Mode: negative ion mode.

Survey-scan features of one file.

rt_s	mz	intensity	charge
373	771.220	8.5e0	-
373	162.845	8.1e0	-
374	103.920	1.3e1	-
374	589.261	9.1e0	-
374	523.345	8.7e0	-
374	118.990	7.1e0	-
374	478.100	1.4e1	-
374	127.870	1.1e1	-
374	629.201	4.1e0	-
375	494.104	2.1e1	-
375	552.155	8.1e0	-
375	197.802	6.1e0	-
375	161.863	5.1e0	-
377	661.253	9.1e0	-
377	122.893	4.1e0	-
377	181.848	3.0e0	-
378	172.862	8.4e0	-
379	178.976	1.0e1	-
379	476.110	3.6e1	-
379	160.842	1.6e1	-
380	146.940	1.7e1	-
380	642.112	1.2e1	-
380	757.054	1.1e1	-
380	675.263	3.4e1	-
380	507.255	1.5e1	-
380	341.104	9.7e0	-
380	562.301	5.1e0	-
380	195.807	4.1e0	-
381	144.927	1.2e1	-
381	595.099	2.3e1	-
381	127.871	2.0e1	-
381	183.013	1.7e1	-
381	631.250	1.5e1	-
381	162.837	1.4e1	-
382	677.126	1.2e1	-
382	807.364	6.1e0	-
383	137.007	4.1e1	-
383	118.995	1.1e1	-
384	206.971	1.9e1	-
384	197.805	6.4e0	-
384	216.853	5.1e0	-
384	100.930	1.4e1	-
384	630.077	9.9e0	-
385	133.012	6.1e0	-
385	372.040	8.1e0	-
385	112.982	6.1e0	-
386	134.891	1.3e1	-
387	573.305	9.1e0	-
387	168.840	4.1e0	-
387	115.922	3.0e1	-
387	493.078	6.1e0	-
388	661.269	4.1e0	-
388	476.094	1.4e1	-
388	618.259	8.5e0	-
388	169.882	4.1e0	-
389	183.015	1.4e1	-
390	134.986	1.4e1	-
390	768.097	1.2e1	-
390	643.255	8.1e0	-
390	146.893	3.5e0	-
390	624.203	4.6e1	-
390	160.840	1.3e1	-
390	100.931	1.2e1	-
390	143.108	7.1e0	-
390	144.925	6.1e0	-
391	103.918	1.4e1	-
391	117.930	1.2e1	-
391	115.918	2.0e1	-
391	127.869	1.7e1	-
391	145.931	8.9e0	-
392	636.126	8.1e0	-
392	605.339	1.5e1	-
393	603.319	1.7e1	-
393	101.941	7.1e0	-
394	529.256	1.2e1	-
394	125.926	5.1e0	-
395	603.332	1.9e1	-
395	162.982	1.4e1	-
396	469.171	1.2e1	-
396	471.191	3.1e1	-
396	529.263	1.6e1	-
396	145.932	9.1e0	-
396	643.276	7.1e0	-
398	118.993	1.3e1	-
398	141.864	8.1e0	-
399	100.935	1.1e1	-
399	114.945	6.0e0	-
399	178.977	1.5e1	-
399	207.833	7.1e0	-
399	595.103	4.1e0	-
400	616.238	2.1e1	-
400	471.182	2.1e1	-
400	624.193	1.4e1	-
400	612.092	7.1e0	-
400	506.116	4.8e1	-
400	146.936	1.7e1	-
400	190.926	8.6e0	-
400	585.203	6.1e0	-
401	490.119	4.0e1	-
401	627.234	1.7e1	-
401	183.017	1.3e1	-
401	529.275	1.0e1	-
401	543.301	8.1e0	-
401	129.875	5.1e0	-
401	746.179	1.0e1	-
401	649.242	4.1e0	-
402	617.244	2.0e1	-
402	616.248	1.7e1	-
402	228.159	1.1e1	-
402	571.259	1.0e1	-
402	673.284	3.0e0	-
403	102.948	2.8e1	-
403	584.255	1.8e1	-
403	615.243	1.7e1	-
403	183.011	1.3e1	-
403	507.125	1.1e1	-
404	117.929	1.4e1	-
404	122.892	6.1e0	-
404	583.254	4.3e1	-
404	479.248	2.3e1	-
404	634.226	7.1e0	-
405	100.935	1.4e1	-
405	178.974	1.1e1	-
405	136.868	3.0e0	-
406	615.230	1.6e1	-
406	173.869	1.1e1	-
406	490.110	2.3e1	-
407	127.870	2.1e1	-
407	661.253	1.6e1	-
407	573.275	8.8e0	-
407	162.838	2.0e1	-
407	136.897	1.3e1	-
407	172.876	5.1e0	-
408	446.126	1.3e1	-
408	162.983	9.4e0	-
409	197.809	8.1e0	-
409	102.947	2.5e1	-
409	145.931	1.2e1	-
410	117.929	1.5e1	-
410	162.837	2.0e1	-
410	206.974	1.7e1	-
411	102.950	2.7e1	-
411	122.894	8.1e0	-
411	207.842	6.1e0	-
412	160.845	1.5e1	-
413	162.985	1.6e1	-
414	117.926	1.3e1	-
414	476.108	4.1e0	-
414	125.874	2.7e1	-
414	114.939	1.0e1	-
415	143.865	9.1e0	-
417	144.920	1.4e1	-
417	172.862	1.0e1	-
417	101.940	7.0e0	-
417	206.970	1.8e1	-
417	217.867	1.0e1	-
417	441.214	7.1e0	-
418	145.932	1.0e1	-
418	195.814	6.5e0	-
419	134.894	1.3e1	-
419	577.147	5.8e0	-
420	162.983	1.4e1	-
420	141.871	1.0e1	-
420	118.991	1.0e1	-
420	178.971	1.4e1	-
420	117.925	1.2e1	-
421	183.014	1.5e1	-
421	164.840	8.9e0	-
421	159.876	6.1e0	-
421	127.866	1.6e1	-
421	173.868	1.2e1	-
421	189.868	3.0e0	-
422	102.951	1.7e1	-
422	174.875	1.2e1	-
422	123.908	6.9e0	-
423	102.946	1.7e1	-
423	168.835	7.1e0	-
424	207.838	9.1e0	-
424	122.889	8.1e0	-
424	118.925	6.3e0	-
424	197.808	1.7e1	-
424	103.918	9.4e0	-
425	112.985	8.3e0	-
425	127.874	1.7e1	-
425	172.834	8.1e0	-
426	561.324	1.0e1	-
426	134.985	1.0e1	-
426	215.863	5.1e0	-
426	129.869	5.1e0	-
427	134.890	1.2e1	-
428	134.989	1.0e1	-
430	137.009	4.6e1	-
430	186.879	3.0e0	-
431	177.842	6.1e0	-
431	102.947	2.8e1	-
431	117.927	1.8e1	-
432	125.874	2.6e1	-
432	103.915	1.1e1	-
432	207.839	1.0e1	-
432	145.932	8.0e0	-
